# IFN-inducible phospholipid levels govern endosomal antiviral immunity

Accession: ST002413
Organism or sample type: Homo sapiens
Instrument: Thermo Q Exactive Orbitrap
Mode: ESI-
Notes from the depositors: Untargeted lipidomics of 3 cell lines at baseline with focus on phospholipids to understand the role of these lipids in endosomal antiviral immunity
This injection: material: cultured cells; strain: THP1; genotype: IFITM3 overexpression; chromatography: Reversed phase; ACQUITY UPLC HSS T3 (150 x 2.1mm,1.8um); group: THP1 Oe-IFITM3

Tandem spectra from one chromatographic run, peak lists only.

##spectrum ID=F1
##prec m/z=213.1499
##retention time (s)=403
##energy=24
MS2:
213.1499 / 100%, 180.8591 / 77%, 59.0123 / 34%,
179.8580 / 31%, 178.8585 / 28%, 211.1702 / 27%,
129.0890 / 22%, 58.8880 / 22%, 98.1279 / 22%,
93.9057 / 22%, 97.0788 / 21%

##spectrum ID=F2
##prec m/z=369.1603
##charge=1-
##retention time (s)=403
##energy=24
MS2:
241.9472 / 100%, 275.1263 / 90%, 222.9532 / 85%,
160.8016 / 80%, 52.9471 / 69%

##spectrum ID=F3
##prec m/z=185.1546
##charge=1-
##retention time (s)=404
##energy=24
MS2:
185.1546 / 100%, 115.9195 / 22%, 141.1279 / 16%,
116.9274 / 12%, 183.1021 / 12%, 159.0142 / 12%,
140.9394 / 11%, 139.1118 / 10%, 94.0821 / 10%,
66.9890 / 9%, 61.9870 / 9%

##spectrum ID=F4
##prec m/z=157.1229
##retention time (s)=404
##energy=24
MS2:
115.9196 / 100%, 157.1227 / 66%, 100.9324 / 37%,
113.9252 / 18%, 59.0125 / 10%, 98.9378 / 7%,
57.9743 / 6%, 116.9273 / 5%, 113.0960 / 5%,
99.9249 / 4%, 90.0900 / 3%, 71.0492 / 3%,
66.9098 / 2%, 96.9889 / 2%

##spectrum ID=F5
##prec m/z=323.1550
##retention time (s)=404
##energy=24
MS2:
323.1570 / 100%, 191.0560 / 56%, 92.0761 / 26%,
117.8880 / 24%, 108.1421 / 24%, 259.1710 / 23%,
184.0292 / 22%

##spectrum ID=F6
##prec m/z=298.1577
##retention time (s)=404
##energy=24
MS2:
298.1565 / 100%, 92.0724 / 16%, 91.9112 / 15%,
76.9793 / 14%, 55.9852 / 11%

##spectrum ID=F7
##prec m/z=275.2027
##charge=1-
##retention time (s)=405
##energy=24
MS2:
275.2033 / 100%, 100.2102 / 52%, 126.1879 / 51%,
90.1455 / 49%, 105.1668 / 41%, 78.3129 / 39%

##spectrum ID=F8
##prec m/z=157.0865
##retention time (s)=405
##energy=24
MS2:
115.9197 / 100%, 157.0867 / 23%, 100.9324 / 22%,
113.9253 / 17%, 59.0124 / 11%, 113.0961 / 6%,
116.9273 / 5%, 98.9378 / 5%, 57.9743 / 4%,
111.0807 / 4%, 83.0873 / 3%

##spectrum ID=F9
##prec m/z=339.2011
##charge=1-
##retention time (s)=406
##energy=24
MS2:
339.2009 / 100%, 183.0117 / 1%

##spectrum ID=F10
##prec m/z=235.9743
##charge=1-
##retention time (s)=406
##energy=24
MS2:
59.0126 / 100%, 191.9833 / 6%, 235.9742 / 2%,
207.9523 / 2%, 209.9480 / 2%, 209.0134 / 2%

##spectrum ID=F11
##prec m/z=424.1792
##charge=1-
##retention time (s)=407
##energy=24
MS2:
339.2007 / 100%, 340.2033 / 38%, 92.0734 / 15%,
424.1735 / 13%, 61.9869 / 13%, 372.9666 / 12%,
234.7978 / 10%, 53.0431 / 8%

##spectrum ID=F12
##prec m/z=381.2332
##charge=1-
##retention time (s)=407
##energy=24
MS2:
381.2326 / 100%, 92.0765 / 6%, 292.0107 / 4%,
92.0718 / 4%, 96.9589 / 4%, 134.8947 / 3%,
57.9023 / 3%, 95.0718 / 3%, 73.9853 / 3%,
79.9144 / 3%, 79.1029 / 3%, 72.0138 / 3%

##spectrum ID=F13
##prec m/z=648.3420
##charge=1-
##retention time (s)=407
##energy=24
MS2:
61.9870 / 100%, 92.0741 / 10%, 284.8665 / 6%,
324.0939 / 6%, 151.9857 / 5%, 83.0494 / 5%,
66.0364 / 5%

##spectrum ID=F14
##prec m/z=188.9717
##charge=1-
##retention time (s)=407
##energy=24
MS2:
160.9759 / 100%, 159.0143 / 49%, 59.0125 / 35%,
161.0120 / 23%, 160.0159 / 22%, 188.9706 / 20%,
61.9869 / 19%, 66.0264 / 15%, 143.8660 / 14%,
124.0745 / 14%, 161.9799 / 14%, 62.9933 / 12%

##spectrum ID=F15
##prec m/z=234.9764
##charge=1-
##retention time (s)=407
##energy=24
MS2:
59.0125 / 100%, 191.9840 / 7%, 207.9515 / 4%,
208.9502 / 2%, 234.9785 / 2%, 233.1543 / 2%,
98.8815 / 2%

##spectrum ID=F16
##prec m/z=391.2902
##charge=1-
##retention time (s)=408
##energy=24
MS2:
59.0125 / 100%, 223.0900 / 3%, 277.8036 / 2%,
96.0546 / 2%, 322.3238 / 2%

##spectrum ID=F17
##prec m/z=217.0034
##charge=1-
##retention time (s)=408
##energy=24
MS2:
59.0125 / 100%, 174.9917 / 60%, 217.0034 / 45%,
215.0101 / 17%, 171.8863 / 9%, 130.8818 / 6%,
73.9757 / 6%, 51.9961 / 6%, 61.9869 / 5%

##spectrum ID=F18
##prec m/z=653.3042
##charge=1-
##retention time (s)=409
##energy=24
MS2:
653.3011 / 100%, 358.2548 / 24%, 412.8243 / 23%,
64.9800 / 19%

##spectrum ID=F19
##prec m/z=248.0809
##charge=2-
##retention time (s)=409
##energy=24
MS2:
248.0810 / 100%, 92.0731 / 17%, 77.9981 / 17%,
190.9442 / 15%, 80.4889 / 14%, 57.7840 / 13%,
65.2266 / 12%, 66.3375 / 12%

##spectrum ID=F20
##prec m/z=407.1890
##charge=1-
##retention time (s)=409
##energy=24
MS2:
339.2008 / 100%, 325.1842 / 52%, 87.0616 / 32%,
340.2041 / 29%, 107.0361 / 26%

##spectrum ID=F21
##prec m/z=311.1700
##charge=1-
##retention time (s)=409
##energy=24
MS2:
311.1696 / 100%, 183.0117 / 1%, 137.1707 / 1%,
266.2089 / 1%

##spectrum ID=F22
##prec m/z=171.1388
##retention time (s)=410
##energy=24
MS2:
171.1386 / 100%, 127.1117 / 26%, 89.0231 / 15%,
83.0238 / 13%, 59.0124 / 11%, 102.9068 / 9%

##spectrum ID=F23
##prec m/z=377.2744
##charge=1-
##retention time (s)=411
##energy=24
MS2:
92.0760 / 100%, 174.8309 / 92%, 113.9251 / 80%,
66.0527 / 74%

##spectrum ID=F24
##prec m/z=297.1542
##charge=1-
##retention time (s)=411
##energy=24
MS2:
297.1538 / 100%, 282.1472 / 4%, 115.5832 / 3%,
66.1111 / 3%, 203.3932 / 3%, 76.2687 / 3%,
60.5488 / 2%

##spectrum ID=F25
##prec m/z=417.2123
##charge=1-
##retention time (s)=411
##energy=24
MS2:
417.2113 / 100%, 166.1031 / 7%, 371.2951 / 7%,
227.9684 / 6%, 194.8341 / 6%

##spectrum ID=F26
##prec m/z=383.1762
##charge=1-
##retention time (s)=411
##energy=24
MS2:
59.0126 / 100%, 323.1538 / 37%, 381.2321 / 25%,
280.8504 / 13%, 230.9489 / 11%, 160.0260 / 11%,
65.8869 / 9%

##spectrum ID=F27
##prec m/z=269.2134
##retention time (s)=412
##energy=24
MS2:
269.2133 / 100%, 59.0126 / 68%, 92.0729 / 21%,
237.8711 / 14%, 153.9272 / 13%, 125.0529 / 12%,
180.0252 / 12%, 117.9035 / 11%, 91.0745 / 11%,
120.0465 / 10%, 86.8701 / 10%, 77.0506 / 10%,
53.9618 / 9%

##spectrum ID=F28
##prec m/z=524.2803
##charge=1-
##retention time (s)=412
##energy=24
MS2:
92.0743 / 100%, 99.4620 / 57%, 157.4252 / 51%,
420.1511 / 49%, 121.3280 / 48%, 138.8148 / 48%,
157.8480 / 48%, 92.2027 / 46%, 93.8339 / 46%,
84.2585 / 44%, 69.8442 / 43%, 52.6668 / 39%

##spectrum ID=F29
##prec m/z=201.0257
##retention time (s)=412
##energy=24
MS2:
59.0125 / 100%, 199.1704 / 74%, 116.9275 / 62%,
201.0252 / 20%, 199.1338 / 13%, 61.9869 / 10%,
157.0353 / 10%, 126.1559 / 8%

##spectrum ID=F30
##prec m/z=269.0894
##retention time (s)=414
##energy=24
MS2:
59.0125 / 100%, 237.8729 / 21%, 209.0661 / 17%,
213.2077 / 15%, 71.9247 / 14%, 111.9628 / 13%

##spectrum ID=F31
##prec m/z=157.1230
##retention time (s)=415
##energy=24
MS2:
115.9197 / 100%, 157.1227 / 68%, 100.9325 / 31%,
113.9253 / 25%, 59.0124 / 10%, 113.0962 / 8%,
98.9381 / 5%, 57.9743 / 5%, 116.9271 / 4%,
99.9244 / 4%, 92.0752 / 4%, 139.0755 / 3%

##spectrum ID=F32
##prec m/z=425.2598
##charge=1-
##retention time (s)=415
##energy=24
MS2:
425.2585 / 100%, 339.1999 / 11%, 263.2376 / 7%,
276.8246 / 7%, 123.0234 / 6%, 197.0584 / 6%,
310.7367 / 5%, 235.8623 / 5%

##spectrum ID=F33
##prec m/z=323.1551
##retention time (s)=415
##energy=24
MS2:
323.1571 / 100%, 230.9329 / 33%, 108.9411 / 28%,
61.9870 / 24%, 52.9127 / 23%

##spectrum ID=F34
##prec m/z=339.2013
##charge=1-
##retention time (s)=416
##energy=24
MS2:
339.2007 / 100%, 183.0123 / 2%, 61.9868 / 1%,
283.0550 / 1%, 78.0363 / 1%

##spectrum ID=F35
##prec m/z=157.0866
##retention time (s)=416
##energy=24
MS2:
115.9197 / 100%, 100.9325 / 35%, 113.9250 / 21%,
157.0862 / 17%, 59.0124 / 9%, 57.9744 / 7%,
116.9275 / 6%, 113.0958 / 5%, 98.9377 / 5%,
89.0231 / 4%, 97.0647 / 4%, 104.0440 / 3%

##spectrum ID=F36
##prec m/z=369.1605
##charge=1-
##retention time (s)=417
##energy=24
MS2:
61.9868 / 100%, 67.0751 / 89%, 143.1255 / 88%,
63.9166 / 87%

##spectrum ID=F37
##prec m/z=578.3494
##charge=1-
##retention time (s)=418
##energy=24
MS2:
279.2342 / 100%, 504.3087 / 64%, 92.0740 / 38%,
505.3116 / 33%, 122.8902 / 22%, 314.0293 / 21%,
97.8643 / 18%, 81.9132 / 17%

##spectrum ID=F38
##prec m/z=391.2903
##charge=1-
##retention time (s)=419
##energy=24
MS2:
59.0125 / 100%

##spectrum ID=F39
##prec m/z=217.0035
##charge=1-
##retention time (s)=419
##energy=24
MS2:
59.0126 / 100%, 174.9922 / 63%, 217.0034 / 44%,
215.0105 / 15%, 171.8852 / 14%, 188.8497 / 8%,
61.9871 / 7%, 184.8578 / 6%, 102.9861 / 6%

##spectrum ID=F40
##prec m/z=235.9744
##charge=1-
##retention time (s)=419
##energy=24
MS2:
59.0125 / 100%, 191.9841 / 5%, 207.9515 / 4%,
209.9494 / 3%, 190.9857 / 3%, 60.0160 / 2%

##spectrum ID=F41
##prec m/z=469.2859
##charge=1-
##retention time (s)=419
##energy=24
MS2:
469.2846 / 100%, 381.7409 / 11%, 403.8877 / 10%,
118.5633 / 10%, 105.4561 / 9%, 227.5446 / 9%,
59.5712 / 9%, 58.8167 / 8%, 84.2200 / 8%,
64.3423 / 8%, 56.8660 / 8%

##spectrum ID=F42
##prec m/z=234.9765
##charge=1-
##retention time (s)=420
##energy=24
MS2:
59.0126 / 100%, 191.9835 / 7%, 207.9520 / 5%,
190.9874 / 2%

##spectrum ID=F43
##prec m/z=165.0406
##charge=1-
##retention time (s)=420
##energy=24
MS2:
149.0089 / 100%, 165.0401 / 25%, 59.0124 / 11%,
121.0279 / 10%, 90.9225 / 9%, 92.0652 / 8%,
61.9868 / 7%

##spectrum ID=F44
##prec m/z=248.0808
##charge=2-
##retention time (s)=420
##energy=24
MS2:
248.0808 / 100%, 184.0038 / 15%, 294.5460 / 14%,
481.7059 / 14%, 219.5081 / 13%, 75.7336 / 12%,
75.4341 / 12%, 51.3673 / 12%, 89.0269 / 11%,
54.3081 / 11%

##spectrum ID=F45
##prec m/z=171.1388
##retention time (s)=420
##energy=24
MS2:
171.1386 / 100%, 127.1118 / 30%, 154.9466 / 28%,
89.0232 / 17%, 169.1234 / 13%, 125.8916 / 10%,
59.0125 / 10%

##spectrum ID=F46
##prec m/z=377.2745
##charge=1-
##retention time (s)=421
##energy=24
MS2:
195.3740 / 100%, 105.3104 / 99%, 128.9320 / 99%,
278.0205 / 96%, 170.6659 / 93%, 135.9877 / 87%,
52.4142 / 87%, 101.6531 / 86%, 50.1918 / 82%,
52.1059 / 72%, 51.6986 / 69%

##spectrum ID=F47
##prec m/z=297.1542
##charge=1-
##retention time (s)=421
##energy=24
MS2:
297.1538 / 100%, 204.9140 / 3%, 295.3131 / 3%,
96.8588 / 3%

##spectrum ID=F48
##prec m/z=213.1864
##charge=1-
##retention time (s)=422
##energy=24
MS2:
213.1859 / 100%, 168.9888 / 9%, 180.8586 / 9%,
92.0755 / 8%, 61.9870 / 8%, 59.0124 / 5%,
64.8841 / 5%, 82.9317 / 5%, 166.9952 / 5%,
194.2418 / 4%, 82.0295 / 4%

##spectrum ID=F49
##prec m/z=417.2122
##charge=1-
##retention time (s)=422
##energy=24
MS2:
417.2106 / 100%, 368.3074 / 17%, 120.8383 / 16%,
298.2527 / 16%, 192.0622 / 15%, 279.0686 / 14%,
265.0234 / 14%, 159.1421 / 14%, 58.9223 / 12%,
89.0092 / 12%, 67.0412 / 12%

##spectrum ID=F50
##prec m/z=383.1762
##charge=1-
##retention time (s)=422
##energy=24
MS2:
59.0126 / 100%, 323.1542 / 24%, 92.0756 / 18%,
334.8836 / 12%, 270.8794 / 10%, 179.0100 / 10%,
264.9170 / 9%, 60.0158 / 8%

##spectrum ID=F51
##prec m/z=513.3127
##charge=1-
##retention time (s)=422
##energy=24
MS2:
513.3091 / 100%, 182.9386 / 32%, 301.2267 / 28%,
324.7419 / 26%, 144.8445 / 25%, 79.0049 / 23%

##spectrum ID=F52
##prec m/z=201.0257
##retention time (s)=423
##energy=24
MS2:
59.0125 / 100%, 199.1702 / 76%, 116.9275 / 70%,
201.0253 / 31%, 199.1335 / 15%, 61.9869 / 9%,
110.8843 / 8%, 99.9248 / 7%, 50.0509 / 6%,
52.0737 / 5%

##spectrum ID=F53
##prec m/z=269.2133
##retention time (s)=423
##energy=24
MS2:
269.2136 / 100%, 59.0125 / 72%, 267.2355 / 21%,
90.1187 / 12%

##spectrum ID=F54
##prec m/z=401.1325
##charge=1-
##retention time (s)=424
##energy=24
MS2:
269.0352 / 100%, 270.0369 / 43%, 122.9764 / 31%,
101.0503 / 30%

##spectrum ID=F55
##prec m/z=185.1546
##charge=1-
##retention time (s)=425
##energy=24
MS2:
185.1542 / 100%, 115.9196 / 25%, 141.1272 / 17%,
92.0736 / 16%, 59.0126 / 13%

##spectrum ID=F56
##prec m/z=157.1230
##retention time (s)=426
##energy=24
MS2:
115.9197 / 100%, 157.1227 / 57%, 100.9326 / 27%,
113.9252 / 19%, 59.0124 / 12%, 57.9743 / 8%,
113.0962 / 6%, 98.9380 / 6%, 116.9277 / 5%,
139.0760 / 4%, 154.9466 / 3%, 99.9248 / 3%,
116.0696 / 3%, 61.9868 / 2%, 60.0048 / 2%

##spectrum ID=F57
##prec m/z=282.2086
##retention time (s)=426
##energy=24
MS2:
282.2092 / 100%, 97.0157 / 55%, 59.0124 / 45%

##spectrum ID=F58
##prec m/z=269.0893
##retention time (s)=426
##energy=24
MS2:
59.0125 / 100%, 267.2334 / 34%, 136.0488 / 20%,
194.2030 / 18%, 221.2210 / 16%, 94.0679 / 14%,
53.0341 / 12%

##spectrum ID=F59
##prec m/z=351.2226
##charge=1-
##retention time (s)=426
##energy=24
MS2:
351.2216 / 100%, 308.7614 / 17%, 228.7119 / 15%,
77.8503 / 14%, 61.9870 / 14%, 57.3596 / 12%,
66.2011 / 12%, 55.5368 / 12%

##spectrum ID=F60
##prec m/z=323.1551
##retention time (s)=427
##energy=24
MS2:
323.1553 / 100%, 321.2134 / 44%, 191.0562 / 30%,
78.0734 / 21%

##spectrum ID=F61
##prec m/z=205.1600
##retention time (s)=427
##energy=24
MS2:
205.1597 / 100%, 61.9869 / 15%, 174.9921 / 7%,
59.0124 / 6%, 88.8842 / 4%, 84.9233 / 4%

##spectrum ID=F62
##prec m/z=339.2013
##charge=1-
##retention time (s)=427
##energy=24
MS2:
339.2007 / 100%, 133.1488 / 1%, 90.9039 / 1%,
115.8799 / 1%, 111.1239 / 1%, 50.0247 / 1%

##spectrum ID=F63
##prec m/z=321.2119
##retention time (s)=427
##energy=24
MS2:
321.2107 / 100%, 96.9589 / 13%, 75.0150 / 10%,
153.9927 / 10%, 178.8103 / 10%

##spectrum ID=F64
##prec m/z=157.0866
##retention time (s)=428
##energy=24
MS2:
115.9196 / 100%, 100.9324 / 25%, 113.9254 / 18%,
157.0860 / 17%, 57.9744 / 9%, 59.0124 / 9%,
113.0961 / 7%, 98.9380 / 6%, 111.0805 / 5%,
116.9281 / 4%, 139.0755 / 4%, 83.9511 / 3%,
89.0237 / 3%

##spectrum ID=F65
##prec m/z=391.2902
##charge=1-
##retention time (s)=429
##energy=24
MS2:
59.0125 / 100%

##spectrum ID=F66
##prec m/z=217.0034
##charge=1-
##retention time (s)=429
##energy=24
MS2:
59.0125 / 100%, 174.9919 / 63%, 217.0035 / 58%,
215.0105 / 21%, 61.9869 / 12%, 94.1092 / 9%,
123.1068 / 9%, 100.9797 / 8%, 51.0274 / 7%

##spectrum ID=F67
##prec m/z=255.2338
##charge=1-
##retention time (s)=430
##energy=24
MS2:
255.2335 / 100%, 253.2177 / 1%

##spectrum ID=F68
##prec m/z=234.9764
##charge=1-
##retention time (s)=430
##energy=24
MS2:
59.0125 / 100%, 191.9832 / 8%, 207.9525 / 5%,
190.9859 / 4%, 234.9758 / 3%, 61.9869 / 2%

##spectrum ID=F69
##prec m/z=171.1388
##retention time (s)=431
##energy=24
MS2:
171.1385 / 100%, 127.1120 / 22%, 154.9470 / 18%,
83.0237 / 15%, 89.0232 / 14%, 168.9888 / 10%,
163.1723 / 10%, 153.0914 / 9%, 125.0966 / 9%,
71.0489 / 8%, 53.9812 / 6%, 58.9569 / 6%

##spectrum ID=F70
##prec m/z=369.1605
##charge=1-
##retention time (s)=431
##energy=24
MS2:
92.0776 / 100%, 161.2011 / 85%, 61.9871 / 77%,
172.0060 / 66%, 53.0554 / 55%

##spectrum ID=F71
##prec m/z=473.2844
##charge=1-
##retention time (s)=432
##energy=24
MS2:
473.2843 / 100%, 222.4776 / 11%, 102.8253 / 10%,
98.2033 / 10%, 92.0109 / 9%, 76.2188 / 9%,
75.2660 / 9%, 69.9734 / 9%, 51.5356 / 9%,
57.6417 / 8%, 56.6316 / 8%

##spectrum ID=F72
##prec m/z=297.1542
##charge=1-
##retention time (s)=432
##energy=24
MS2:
297.1538 / 100%, 198.2311 / 2%, 70.9518 / 2%

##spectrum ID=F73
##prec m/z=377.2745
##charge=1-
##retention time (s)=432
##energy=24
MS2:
334.3586 / 100%, 307.8694 / 89%, 266.1799 / 86%,
104.0915 / 81%

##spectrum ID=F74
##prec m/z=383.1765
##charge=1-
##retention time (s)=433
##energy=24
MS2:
59.0125 / 100%, 323.1535 / 26%, 363.1285 / 12%,
322.2086 / 11%, 71.9892 / 10%, 87.0497 / 10%,
363.0839 / 10%, 92.9702 / 10%, 119.8984 / 9%,
85.8639 / 9%
